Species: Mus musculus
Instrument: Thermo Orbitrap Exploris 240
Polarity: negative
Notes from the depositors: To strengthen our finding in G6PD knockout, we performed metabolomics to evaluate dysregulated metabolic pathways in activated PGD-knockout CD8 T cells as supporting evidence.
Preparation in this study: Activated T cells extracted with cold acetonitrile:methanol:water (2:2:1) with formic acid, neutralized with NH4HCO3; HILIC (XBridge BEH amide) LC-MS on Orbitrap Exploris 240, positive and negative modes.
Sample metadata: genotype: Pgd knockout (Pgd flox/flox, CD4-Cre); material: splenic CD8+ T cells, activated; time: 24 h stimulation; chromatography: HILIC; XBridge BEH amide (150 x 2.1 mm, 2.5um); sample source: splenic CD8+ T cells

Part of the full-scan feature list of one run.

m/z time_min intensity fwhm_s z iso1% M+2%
717.967 15.79 1.2e5 6 - - -
879.547 15.79 1.0e5 8 - - -
698.500 15.81 7.6e5 18 - - -
884.957 15.81 7.4e5 26 1 73 25
305.014 15.81 6.8e5 20 - - -
388.021 15.81 6.3e5 26 - - -
387.041 15.81 6.0e5 15 - - -
873.986 15.81 6.0e5 18 2 66 -
387.012 15.81 5.4e5 20 - - -
729.976 15.81 5.3e5 24 2 47 -
70.338 15.81 4.7e5 18 - - -
821.505 15.81 4.1e5 15 - - -
345.009 15.81 4.0e5 8 - - -
862.506 15.81 3.9e5 11 - - -
856.946 15.81 3.8e5 22 1 33 -
774.943 15.81 3.8e5 15 - - -
850.024 15.81 3.7e5 9 2 75 -
815.944 15.81 3.7e5 15 2 60 -
469.051 15.81 3.4e5 19 - - -
553.012 15.81 3.4e5 29 - - -
845.466 15.81 3.1e5 21 2 156 -
903.508 15.81 2.7e5 11 - - -
537.017 15.81 2.6e5 21 - - -
822.983 15.81 2.6e5 26 - - -
740.980 15.81 2.6e5 26 - - -
615.953 15.81 2.5e5 15 - - -
505.472 15.81 2.4e5 13 - - -
562.971 15.81 2.1e5 11 - - -
673.029 15.81 2.1e5 22 - - -
79.450 15.81 2.0e5 15 - - -
756.041 15.81 1.9e5 13 - - -
533.949 15.81 1.8e5 15 - - -
833.986 15.81 1.7e5 12 - - -
619.020 15.81 1.7e5 20 - - -
685.976 15.81 1.6e5 11 - - -
754.948 15.81 1.5e5 16 - - -
726.977 15.81 1.4e5 19 - - -
635.950 15.81 1.3e5 7 - - -
676.951 15.81 1.0e5 9 - - -
91.224 15.81 8.1e4 12 - - -
